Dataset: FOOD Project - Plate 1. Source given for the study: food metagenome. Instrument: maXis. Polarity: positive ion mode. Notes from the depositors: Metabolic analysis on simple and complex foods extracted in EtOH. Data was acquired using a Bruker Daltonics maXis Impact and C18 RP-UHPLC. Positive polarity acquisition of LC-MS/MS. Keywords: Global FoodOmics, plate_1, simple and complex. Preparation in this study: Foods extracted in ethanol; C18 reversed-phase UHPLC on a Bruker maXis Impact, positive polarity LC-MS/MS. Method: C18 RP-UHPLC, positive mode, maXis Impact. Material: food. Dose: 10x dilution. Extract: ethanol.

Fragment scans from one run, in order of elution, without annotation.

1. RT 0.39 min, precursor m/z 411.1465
{203.0526, 16}
{215.0142, 3}
{215.0526, 4}
{217.0682, 100}
{218.0715, 10}
{219.0312, 2}
{231.0841, 23}
{232.0867, 3}
{233.0622, 11}
{235.0768, 3}

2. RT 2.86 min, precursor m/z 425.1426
{293.0937, 4}
{425.1407, 100}

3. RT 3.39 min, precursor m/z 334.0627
{153.0193, 3}
{158.9725, 3}
{162.9722, 3}
{170.9725, 2}
{176.9850, 5}
{216.9813, 7}
{222.9649, 3}
{234.9893, 13}
{237.0262, 4}
{241.0510, 3}
{258.0512, 3}
{277.0020, 6}
{287.0546, 100}
{288.0584, 16}

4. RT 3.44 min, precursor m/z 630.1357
{145.0467, 2}
{153.0184, 6}
{219.0137, 3}
{237.0215, 4}
{287.0557, 6}
{303.0481, 8}
{308.0326, 4}
{309.0384, 5}
{329.0800, 3}
{347.0086, 3}
{347.0956, 100}
{348.1018, 10}
{381.0728, 3}

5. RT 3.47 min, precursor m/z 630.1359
{145.0497, 4}
{153.0193, 8}
{185.0430, 5}
{287.0510, 6}
{303.0469, 8}
{308.0299, 8}
{309.0410, 5}
{347.0949, 100}
{348.1005, 12}

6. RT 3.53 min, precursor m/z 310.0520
{98.9769, 6}
{110.9752, 4}
{121.0278, 5}
{128.9853, 5}
{134.9937, 4}
{146.9984, 5}
{152.9852, 3}
{153.0185, 4}
{158.9986, 5}
{177.0063, 3}
{219.0158, 4}
{237.0278, 9}
{287.0559, 100}
{288.0591, 9}

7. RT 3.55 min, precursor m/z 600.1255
{86.0338, 3}
{127.0393, 4}
{153.0190, 60}
{154.0186, 4}
{287.0554, 100}
{288.0574, 54}
{289.0603, 55}
{290.0622, 6}
{308.0316, 3}
{309.0443, 5}
{315.0748, 4}
{317.0840, 72}
{318.0837, 5}
{379.0307, 4}

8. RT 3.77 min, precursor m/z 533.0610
{127.0394, 4}
{287.0543, 100}
{288.0573, 13}
{343.0114, 10}
{349.0270, 7}
{361.0223, 72}
{362.0276, 11}
{379.0342, 97}
{380.0399, 15}
{403.0279, 4}
{487.0474, 6}
{505.0623, 11}
{523.0767, 22}
{524.0745, 4}

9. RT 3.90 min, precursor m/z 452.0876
{85.0291, 7}
{169.0450, 3}
{287.0130, 2}
{287.0555, 86}
{288.0588, 19}
{309.0375, 12}
{325.0032, 5}
{343.0132, 15}
{361.0236, 82}
{362.0247, 12}
{379.0325, 100}
{380.0376, 14}
{381.0348, 4}
{450.2426, 3}

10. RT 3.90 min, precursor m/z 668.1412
{85.0301, 9}
{129.0550, 7}
{287.0545, 70}
{288.0583, 11}
{343.0106, 6}
{361.0236, 33}
{379.0338, 44}
{380.0360, 7}
{611.0497, 24}
{612.0549, 6}
{622.0282, 12}
{629.0605, 100}
{630.0652, 30}
{631.0681, 10}

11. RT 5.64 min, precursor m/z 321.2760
{139.0726, 10}
{167.0227, 4}
{209.1510, 100}
{210.1510, 12}
{321.2777, 12}

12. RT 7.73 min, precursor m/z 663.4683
{622.0301, 4}
{663.4680, 100}

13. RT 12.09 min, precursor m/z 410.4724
{71.0870, 4}
{80.9502, 11}
{90.9784, 8}
{158.9643, 4}
{410.4721, 100}
